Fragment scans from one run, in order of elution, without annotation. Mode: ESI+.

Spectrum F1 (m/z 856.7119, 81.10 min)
mz	abundance
184.008	100
572.501	5
592.519	6
599.665	11
782.831	4
796.803	19
797.729	15
799.040	22
838.926	8
839.807	12
848.459	6

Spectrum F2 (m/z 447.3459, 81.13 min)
mz	abundance
85.074	21
141.047	83
148.975	7
289.154	100
307.176	35

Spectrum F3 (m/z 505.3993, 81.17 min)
mz	abundance
109.088	6
179.052	8
227.237	6
305.206	5
313.191	6
321.401	6
335.284	5
353.247	6
360.329	6
375.244	6
401.323	5
417.360	9
420.410	5
423.071	8
443.404	11
445.258	42
446.321	19
447.379	33
448.465	8
461.454	12
462.243	8
463.444	6
469.433	24
470.392	7
487.547	100
488.404	25
496.254	13
497.135	51

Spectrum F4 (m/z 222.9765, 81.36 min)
mz	abundance
80.994	5
109.099	7
122.991	9
137.027	9
140.092	6
141.147	5
149.070	4
151.141	6
163.032	60
163.943	6
167.066	6
177.143	17
179.117	13
180.026	5
181.047	11
182.019	19
186.901	12
195.139	15
205.078	100
207.158	18

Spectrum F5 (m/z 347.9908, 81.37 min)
mz	abundance
151.164	69
164.858	83
253.000	100
263.149	63
270.137	61
296.992	72
305.914	84
314.909	62
328.774	76

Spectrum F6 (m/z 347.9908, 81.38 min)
mz	abundance
140.958	9
177.904	8
196.233	11
213.062	8
223.095	10
227.057	7
229.161	8
247.020	12
259.242	8
262.196	7
263.082	21
266.012	6
274.104	15
285.218	15
286.102	10
288.178	80
290.100	19
302.305	8
302.934	9
304.100	10
306.216	13
319.330	14
329.285	12
330.170	100
331.211	74
338.848	8
339.800	28
345.276	19

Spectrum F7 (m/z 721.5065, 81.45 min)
mz	abundance
185.019	9
200.163	10
385.357	11
410.319	9
424.425	9
489.251	11
501.351	13
520.370	16
564.443	8
576.387	10
580.624	23
584.630	14
585.635	9
623.926	13
637.524	21
648.636	10
658.223	9
661.599	78
662.616	9
663.559	34
675.898	23
685.670	19
686.544	12
702.978	28
703.756	100
704.628	48
705.485	25
712.106	14

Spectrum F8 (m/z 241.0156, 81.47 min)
mz	abundance
111.049	4
181.024	100
181.950	68
183.109	9
195.177	8
199.088	9
205.254	9
223.161	46
224.160	6

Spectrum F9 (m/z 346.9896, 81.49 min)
mz	abundance
123.040	7
135.056	6
161.015	10
174.981	8
187.009	16
203.049	6
231.158	12
233.280	8
238.996	9
245.116	6
259.151	14
262.233	11
263.282	12
265.126	36
287.066	39
289.248	21
290.136	6
291.125	12
301.251	8
303.268	6
304.116	7
305.095	27
311.301	8
319.318	14
324.973	16
329.346	100
330.245	31
339.146	7

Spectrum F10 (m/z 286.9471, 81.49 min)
mz	abundance
104.992	100
177.067	43

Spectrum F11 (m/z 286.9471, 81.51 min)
mz	abundance
97.050	7
104.996	100
113.083	5
129.165	7
147.036	7
149.020	6
155.115	19
155.945	5
159.126	5
160.990	11
177.083	37
183.022	7
203.203	17
205.051	19
213.216	12
215.031	10
216.007	10
226.215	5
227.206	54
228.894	45
231.193	11
241.142	8
243.269	26
243.995	15
245.090	24
259.145	11
269.125	38
270.066	19

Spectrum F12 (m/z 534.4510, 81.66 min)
mz	abundance
128.841	53
166.085	56
182.064	55
315.006	71
326.095	73
416.883	100

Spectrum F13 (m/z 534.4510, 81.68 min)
mz	abundance
181.142	13
253.211	7
256.241	8
269.019	8
321.186	6
335.320	11
349.335	10
402.272	7
411.401	7
418.424	9
429.253	10
439.432	10
447.231	7
449.250	10
453.103	24
471.724	7
474.388	51
475.201	44
476.451	24
477.249	21
489.747	9
491.075	13
498.484	11
499.304	14
516.554	97
517.380	100
518.505	14
526.500	12

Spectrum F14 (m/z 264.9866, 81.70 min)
mz	abundance
221.992	6
222.977	100
223.978	81
224.979	26
264.987	85

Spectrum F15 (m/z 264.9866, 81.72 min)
mz	abundance
81.068	6
95.132	10
109.120	6
121.038	4
123.089	11
135.086	4
137.111	7
163.213	4
167.026	7
173.183	9
177.226	13
179.152	8
181.095	7
191.143	6
193.225	4
205.015	20
207.104	9
209.117	7
219.203	20
220.214	7
221.096	10
223.250	14
229.270	15
230.135	5
237.261	6
246.310	4
247.264	100
248.178	6

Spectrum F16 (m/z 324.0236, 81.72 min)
mz	abundance
222.976	17
264.003	44
264.987	100
265.988	5

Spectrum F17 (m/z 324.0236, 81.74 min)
mz	abundance
124.148	5
165.159	5
166.109	4
169.169	5
178.058	9
179.056	6
180.229	14
181.192	7
182.946	4
194.139	4
236.075	5
239.095	14
247.068	11
250.291	6
262.138	10
263.935	94
264.975	100
266.058	32
267.193	8
277.323	4
278.298	10
279.155	8
282.200	10
283.113	8
289.191	6
305.290	35
306.216	67
307.177	35

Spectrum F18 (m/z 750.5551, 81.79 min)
mz	abundance
293.092	9
361.313	19
364.311	100
381.277	8
387.294	30
390.346	59
392.308	9
431.421	10
465.402	8
493.580	12
517.459	10
533.377	10
593.700	9
609.557	17
626.810	16
632.369	14
665.394	20
666.311	12
676.479	18
690.639	17
691.538	9
692.940	17
706.590	8
707.611	21
732.680	69
733.468	17
741.288	13
742.065	11

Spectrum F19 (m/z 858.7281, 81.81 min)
mz	abundance
184.002	100
185.192	5
371.250	4
580.390	5
602.648	13
675.829	5
752.799	5
773.939	7
777.568	4
786.789	4
796.961	8
798.543	7
799.642	9
800.828	6
840.731	19
841.760	8

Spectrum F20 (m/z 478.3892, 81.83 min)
mz	abundance
181.126	13
250.147	13
292.164	11
319.098	12
344.178	15
347.343	15
349.260	20
351.228	16
393.111	26
394.099	14
397.096	24
404.382	11
405.373	31
407.236	12
413.267	14
415.090	21
418.154	29
419.225	27
420.306	28
421.326	48
433.425	14
434.209	12
443.296	23
447.973	20
459.841	21
461.329	100
462.376	22
469.503	12

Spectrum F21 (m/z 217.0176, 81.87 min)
mz	abundance
111.025	7
115.096	4
133.134	5
154.977	75
157.031	73
157.898	16
161.111	9
173.119	95
175.078	19
181.124	4
182.091	6
183.217	5
199.121	100

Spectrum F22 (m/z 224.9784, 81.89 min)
mz	abundance
111.147	4
113.075	5
124.112	11
137.088	10
149.165	5
151.132	6
165.083	12
168.115	4
179.135	14
182.140	9
182.998	15
183.995	9
189.155	9
193.228	4
197.099	12
207.116	100
208.178	12

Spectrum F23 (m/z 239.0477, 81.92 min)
mz	abundance
116.968	24
117.971	9
138.000	58
156.011	5
162.000	35
179.027	100
180.995	44
182.153	13
195.036	5
196.039	27
197.040	73
221.202	6
222.186	6

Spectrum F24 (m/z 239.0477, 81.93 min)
mz	abundance
132.987	6
138.104	4
179.015	100
181.106	9
193.177	5
196.008	11
197.029	40
221.190	35
222.235	6

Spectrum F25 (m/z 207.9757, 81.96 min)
mz	abundance
99.097	1
126.835	1
129.989	1
166.086	4
166.986	1
173.051	1
190.158	2
191.120	1
204.890	1
207.976	100

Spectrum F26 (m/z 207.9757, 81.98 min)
mz	abundance
99.026	8
100.126	5
109.023	30
109.947	8
115.966	5
134.884	16
148.069	18
150.052	6
161.169	8
162.886	14
164.086	24
165.099	51
166.072	43
167.210	61
180.198	52
190.156	100
191.124	47
192.948	15

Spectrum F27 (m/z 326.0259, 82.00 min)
mz	abundance
224.979	33
266.005	42
266.989	100

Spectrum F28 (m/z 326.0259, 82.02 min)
mz	abundance
183.109	4
266.097	100
267.002	56
268.113	7
269.206	4
282.137	7
284.258	5
308.275	30
309.235	22

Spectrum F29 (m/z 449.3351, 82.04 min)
mz	abundance
85.121	13
99.110	7
141.171	39
142.148	25
179.010	7
259.106	6
289.343	9
290.191	48
291.231	37
308.261	22
309.264	23
333.318	12
337.322	6
349.284	6
361.262	7
365.303	11
367.363	7
387.302	11
389.397	45
390.376	13
391.231	25
405.332	14
406.256	8
408.302	8
413.420	6
414.457	11
431.402	100
432.335	35

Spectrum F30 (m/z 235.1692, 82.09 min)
mz	abundance
157.048	4
173.116	9
175.097	12
175.978	6
177.175	7
179.038	11
189.193	9
192.987	100
194.147	8
207.228	7
217.213	63

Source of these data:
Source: Homo sapiens
Instrument: LTQ Orbitrap Velos
Study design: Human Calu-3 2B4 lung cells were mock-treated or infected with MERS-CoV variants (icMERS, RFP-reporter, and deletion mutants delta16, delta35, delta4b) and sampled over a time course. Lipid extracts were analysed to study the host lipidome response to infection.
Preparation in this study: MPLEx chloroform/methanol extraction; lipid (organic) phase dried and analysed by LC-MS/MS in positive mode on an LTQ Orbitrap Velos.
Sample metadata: treatment: mock infection; material: Calu-3 2B4 cells; time: 0 hours; method: lipidomics, positive mode
Dataset: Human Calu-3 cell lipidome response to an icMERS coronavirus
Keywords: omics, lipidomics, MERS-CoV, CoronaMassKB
